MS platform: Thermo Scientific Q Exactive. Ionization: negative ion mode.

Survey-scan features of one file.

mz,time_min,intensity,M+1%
130.134,9.38,1.8e6,-
75.008,9.38,1.0e6,-
130.039,9.39,1.7e6,-
146.045,9.43,3.0e6,6
360.071,9.43,1.7e6,12
185.022,9.43,1.1e6,-
128.035,9.44,9.3e6,6
187.072,9.44,1.9e6,-
231.098,9.44,1.5e6,-
237.091,9.45,1.3e7,8
337.044,9.45,5.0e6,11
216.098,9.45,1.3e6,9
196.061,9.45,1.3e6,-
305.044,9.46,2.0e6,11
130.134,9.47,2.7e6,-
199.969,9.47,1.3e6,4
130.039,9.48,2.4e6,-
200.020,9.49,1.2e6,-
134.894,9.50,1.6e6,-
116.928,9.51,1.1e6,-
130.135,9.54,3.8e6,-
130.087,9.59,2.7e8,7
146.966,9.59,3.2e6,-
131.084,9.59,1.0e6,-
165.019,9.60,7.5e5,12
94.980,9.61,1.9e6,-
226.075,9.61,1.4e6,-
283.163,9.62,9.3e5,-
119.017,9.62,2.8e6,-
212.090,9.62,2.2e6,-
130.136,9.63,2.4e6,-
132.091,9.63,1.2e6,-
148.043,9.64,2.4e6,-
293.175,9.64,1.4e6,-
130.040,9.69,3.4e6,-
89.024,9.74,8.9e5,-
124.007,9.75,6.9e7,2
130.040,9.75,2.8e6,-
249.021,9.75,2.3e6,4
79.957,9.75,1.6e6,-
130.135,9.79,2.5e6,-
130.039,9.81,2.4e6,7
271.003,9.81,1.3e6,-
130.135,9.84,2.1e6,-
130.134,9.85,2.1e6,-
130.039,9.90,2.1e6,-
130.039,10.01,2.0e6,7
130.039,10.02,2.1e6,7
130.039,10.08,2.3e6,-
130.134,10.12,2.4e6,-
130.040,10.14,2.4e6,-
130.135,10.15,2.3e6,-
101.024,10.29,1.2e6,-
145.014,10.32,5.0e6,6
130.135,10.34,1.3e6,-
140.035,10.36,4.2e6,7
184.025,10.36,2.4e6,-
96.045,10.36,1.9e6,7
130.041,10.37,8.1e5,-
130.039,10.39,1.0e6,-
245.043,10.49,2.6e6,-
148.043,10.49,7.6e6,-
176.092,10.83,1.9e6,8
105.989,11.00,9.8e5,-
148.043,11.07,2.5e6,-
180.066,11.10,1.2e7,10
146.966,11.11,4.7e6,-
141.017,11.52,1.3e7,-
121.029,11.52,2.0e6,-
203.023,11.52,7.6e5,-
201.025,11.54,5.3e6,-
198.074,11.54,8.4e5,9
156.990,11.54,7.8e5,-
217.003,11.55,7.6e5,-
208.985,11.57,1.1e6,2
75.008,11.59,1.2e6,-
116.111,11.59,9.8e5,-
196.061,11.59,8.5e5,11
128.035,11.60,3.9e6,6
237.091,11.60,3.9e6,8
337.044,11.60,1.1e6,12
123.962,11.60,1.0e6,-
116.031,11.63,1.4e6,4
124.007,11.63,8.4e7,2
116.111,11.63,1.3e6,-
249.022,11.64,2.9e6,4
79.957,11.64,1.9e6,-
101.024,11.64,1.1e6,-
123.964,11.66,9.7e5,3
145.014,11.67,4.1e6,-
305.044,11.67,1.9e6,11
116.071,11.67,1.1e8,6
271.004,11.67,1.1e6,-
116.111,11.72,1.5e6,-
116.032,11.72,1.0e6,6
85.999,11.73,8.9e5,-
146.966,11.75,2.2e6,-
119.976,11.75,1.0e6,-
116.031,11.79,8.6e5,-
302.155,11.86,1.5e6,7
184.994,12.01,9.7e5,-
185.155,12.07,1.2e6,-
247.031,12.08,9.2e5,-
74.999,12.10,7.8e5,-
74.999,12.14,8.5e5,-
122.045,12.15,8.1e5,-
92.034,12.17,3.2e7,0
118.041,12.17,1.5e7,-
166.062,12.17,1.4e6,-
100.030,12.17,1.2e6,-
117.038,12.17,1.2e6,-
148.051,12.17,8.2e5,-
74.023,12.17,1.7e7,-
223.050,12.17,5.4e6,-
91.031,12.17,1.4e6,-
221.052,12.18,1.6e7,-
245.097,12.18,4.6e7,-
244.094,12.18,3.8e6,-
75.008,12.18,8.3e5,-
248.071,12.19,2.7e7,-
247.068,12.19,2.2e6,-
187.080,12.19,1.7e6,-
185.157,12.19,1.4e6,-
149.055,12.20,9.3e6,0
184.994,12.20,1.4e6,-
220.049,12.20,1.4e6,-
378.149,12.20,8.8e5,-
122.045,12.20,8.6e5,-
371.159,12.20,9.2e6,-
379.145,12.20,4.9e6,-
74.999,12.20,9.2e5,-
370.156,12.21,1.5e6,-
246.100,12.21,1.1e6,-
123.048,12.22,1.4e7,-
136.051,12.22,4.0e6,-
154.062,12.22,2.9e6,-
247.101,12.22,8.4e5,-
131.044,12.22,8.1e5,-
184.073,12.26,1.0e7,-
90.019,12.26,2.6e6,-
185.076,12.26,1.2e8,-
167.065,12.26,1.5e7,-
105.038,12.26,1.2e7,-
89.043,12.26,1.9e6,-
183.069,12.27,9.6e5,-
182.009,12.52,5.2e6,8
94.030,12.53,2.9e6,-
138.019,12.53,2.3e6,-
115.003,12.56,4.6e6,-
85.999,12.66,1.1e6,-
94.980,12.70,9.1e5,-
245.043,12.72,3.5e6,7
126.905,12.84,1.8e6,-
146.966,12.87,4.5e6,-
105.989,13.01,8.7e5,-
145.014,13.14,1.7e7,6
140.035,13.14,5.4e6,6
101.024,13.14,3.9e6,5
251.070,13.14,2.2e6,8
117.019,13.14,2.0e6,4
184.025,13.17,3.3e6,8
96.045,13.17,2.5e6,5
188.056,13.21,8.5e6,8
115.003,13.23,8.9e6,5
71.013,13.23,1.0e6,4
147.029,13.30,1.0e6,-
203.028,13.33,9.8e5,5
251.070,13.36,1.9e6,8
118.051,13.39,2.9e7,5
201.025,13.41,2.4e6,10
164.038,13.43,1.8e6,5
131.035,13.43,7.8e5,-
188.056,13.45,1.4e7,8
144.066,13.45,8.7e5,-
144.077,13.45,8.0e5,7
117.019,13.47,7.8e6,5
73.029,13.47,9.3e5,5
305.045,13.49,1.1e6,-
152.002,13.49,1.0e6,4
161.045,13.49,7.6e5,8
147.029,13.53,2.4e6,6
75.008,13.53,1.4e6,-
320.092,13.53,8.3e5,10
166.014,13.57,2.3e7,8
122.024,13.57,6.4e6,7
367.056,13.57,1.1e6,10
182.009,13.59,1.8e7,7
94.030,13.59,1.2e7,6
74.024,13.59,9.7e6,0
138.019,13.59,7.6e6,7
304.061,13.59,4.5e6,11
103.003,13.59,2.0e6,4
145.062,13.63,1.7e7,6
127.051,13.63,1.2e6,7
288.120,13.64,1.9e6,11
145.989,13.67,8.0e5,6
146.045,13.69,6.5e7,6
306.076,13.69,3.9e7,11
128.035,13.69,8.4e6,6
102.056,13.69,7.1e6,5
173.056,13.72,4.8e6,6
246.042,13.72,8.7e5,9
104.035,13.75,1.3e7,-
136.024,13.75,8.8e5,-
132.965,13.75,8.1e5,-
316.116,13.78,6.2e6,11
242.079,13.78,1.7e6,7
219.562,13.78,1.2e6,18
440.132,13.78,7.7e5,21
214.048,13.81,8.5e6,5
160.061,13.81,3.4e6,7
89.024,13.81,8.6e5,-
132.030,13.84,5.8e6,5
321.087,13.86,6.0e6,10
174.088,13.86,1.4e6,7
131.082,13.86,1.3e6,5
236.987,13.86,8.1e5,-
134.894,13.89,3.1e6,-
606.073,13.89,1.9e6,21
194.905,13.89,1.2e6,-
136.891,13.89,1.0e6,-
612.094,13.89,9.6e5,13
304.115,13.89,8.3e5,13
133.014,13.98,6.0e7,5
115.003,13.98,3.0e6,5
96.960,14.00,7.2e7,0
232.883,14.00,1.6e6,-
194.927,14.00,8.3e5,-
194.937,14.03,3.8e6,-
330.870,14.03,2.1e6,4
157.053,14.03,1.8e6,4
232.892,14.03,1.5e6,-
156.927,14.03,1.4e6,6
96.990,14.03,1.0e6,-
173.009,14.06,4.4e6,6
571.067,14.06,2.1e6,14
344.032,14.06,1.6e6,10
129.019,14.06,1.5e6,5
346.055,14.06,1.1e6,14
354.061,14.06,1.0e6,15
609.023,14.06,1.0e6,10
156.990,14.08,1.5e8,4
154.062,14.08,6.2e6,7
254.967,14.08,4.6e6,6
662.101,14.08,4.0e6,26
352.944,14.08,2.4e6,9
294.903,14.08,1.6e6,5
310.934,14.08,1.3e6,6
98.024,14.08,1.1e6,-
158.970,14.08,9.9e5,-
760.078,14.08,9.3e5,32
114.980,14.08,7.5e5,-
338.066,14.11,1.1e6,10
179.056,14.14,6.0e6,6
239.077,14.14,5.0e6,9
337.082,14.14,1.2e6,13
333.059,14.14,7.8e5,12
156.928,14.17,1.7e6,-
585.046,14.20,1.5e6,12
275.125,14.20,1.4e6,12
425.080,14.34,2.5e6,15
649.100,14.34,1.5e6,24
611.144,14.37,1.1e7,24
305.068,14.37,7.2e6,26
426.022,14.37,1.7e6,11
191.019,14.37,1.1e6,8
505.987,14.39,2.1e6,12
158.939,14.42,3.0e6,-
633.126,14.42,1.6e6,25
236.952,14.42,9.5e5,-
116.928,14.45,1.1e7,-
126.905,14.45,2.8e6,-
94.980,14.45,1.9e6,-
194.905,14.45,1.7e6,-
117.928,14.45,1.3e6,-
316.059,14.45,1.2e6,25
238.994,14.48,1.2e6,9
146.966,14.48,1.2e6,-
196.994,14.48,1.0e6,-
221.030,14.50,1.2e6,-
527.969,14.50,8.3e5,12
360.989,14.50,7.8e5,6
246.981,14.52,2.9e6,5
320.996,14.52,2.3e6,9
186.038,14.52,1.0e6,-
402.999,14.55,2.0e6,10
222.915,14.55,8.4e5,-
304.855,14.55,7.7e5,-
127.001,14.59,3.3e6,-
485.002,14.59,1.3e6,19
264.015,14.59,8.1e5,-
140.962,14.69,1.1e7,-
242.079,14.69,3.5e6,11
428.067,14.69,2.1e6,13
168.043,14.69,2.0e6,-
406.085,14.69,1.5e6,13
324.083,14.69,1.4e6,-
305.198,14.69,9.6e5,-
674.076,14.69,9.5e5,17
223.129,14.69,8.9e5,-
346.064,14.69,7.6e5,-
510.070,14.71,1.5e6,19
592.073,14.71,1.3e6,-
141.070,14.75,1.2e7,4
140.964,14.75,1.1e7,-
127.996,14.75,1.5e6,-
223.125,14.77,1.8e6,-
222.916,14.77,1.4e6,-
291.007,14.77,1.0e6,8
141.017,14.79,8.6e8,4
615.994,14.79,1.6e6,47
387.266,14.79,1.4e6,8
657.999,14.79,1.3e6,23
386.789,14.79,1.1e6,-
305.023,14.81,2.4e8,9
387.026,14.81,1.8e8,-
223.020,14.81,1.7e8,7
469.028,14.81,1.0e8,13
551.031,14.81,6.4e7,-
738.998,14.81,7.2e6,-
821.001,14.81,5.4e6,25
389.030,14.81,4.5e6,11
903.004,14.81,3.9e6,29
850.022,14.81,1.6e6,31
346.018,14.81,1.6e6,24
838.041,14.81,1.6e6,27
553.010,14.81,1.2e6,10
428.022,14.81,1.0e6,-
373.010,14.81,9.5e5,-
727.519,14.81,9.5e5,-
645.516,14.81,9.1e5,-
932.025,14.81,9.0e5,62
604.013,14.81,8.7e5,46
838.543,14.81,7.8e5,54
633.034,14.83,3.8e7,18
715.037,14.83,2.4e7,19
797.040,14.83,1.2e7,23
140.962,14.83,1.1e7,5
961.045,14.83,2.6e6,32
985.006,14.83,2.3e6,-
727.018,14.83,2.2e6,16
768.019,14.83,2.0e6,21
686.017,14.83,1.8e6,17
386.778,14.83,1.3e6,-
891.023,14.83,1.0e6,62
920.043,14.83,7.7e5,34
143.020,14.86,7.5e6,4
862.002,14.86,8.0e5,14
388.029,14.88,1.9e7,-
552.035,14.88,9.6e6,29
656.995,14.88,8.4e6,-
574.992,14.88,7.8e6,12
879.042,14.88,6.1e6,23
492.989,14.88,5.2e6,-
509.020,14.88,4.7e6,15
697.997,14.88,2.1e6,-
809.020,14.88,2.0e6,23
645.015,14.88,1.9e6,16
591.024,14.88,1.6e6,-
756.039,14.88,1.4e6,48
740.001,14.88,1.4e6,23
780.000,14.88,1.1e6,29
567.005,14.88,1.0e6,-
657.497,14.88,8.4e5,-
649.008,14.88,8.2e5,-
768.520,14.88,8.2e5,50
345.015,14.90,1.6e7,-
427.018,14.90,9.3e6,-
533.991,14.90,1.1e6,-
410.987,14.96,4.7e6,-
263.012,14.98,1.1e7,-
223.129,14.99,1.0e6,-
222.916,14.99,9.7e5,-
141.071,15.01,8.4e6,5
181.009,15.01,9.8e6,6
99.006,15.01,6.9e6,3
328.984,15.02,2.6e6,-
140.964,15.05,5.8e6,-
126.905,15.06,8.2e5,-
119.017,15.07,1.5e7,3
179.038,15.07,1.3e7,6
143.991,15.07,3.2e6,3
246.981,15.07,3.2e6,7
221.030,15.07,2.0e6,6
368.976,15.07,7.6e5,-
120.016,15.09,8.3e5,-
154.062,15.10,4.0e6,9
105.038,15.10,8.1e5,-
196.994,15.12,8.1e5,-
134.047,15.14,8.3e5,-
75.008,15.14,7.8e5,-
146.965,15.19,7.8e6,-
141.071,15.19,3.1e6,4
140.963,15.23,3.0e6,-
126.905,15.24,5.1e6,-
236.952,15.24,7.6e5,-
116.928,15.26,3.4e6,-
158.939,15.27,7.8e5,-
141.071,15.33,1.7e6,-
83.025,15.44,8.0e5,-
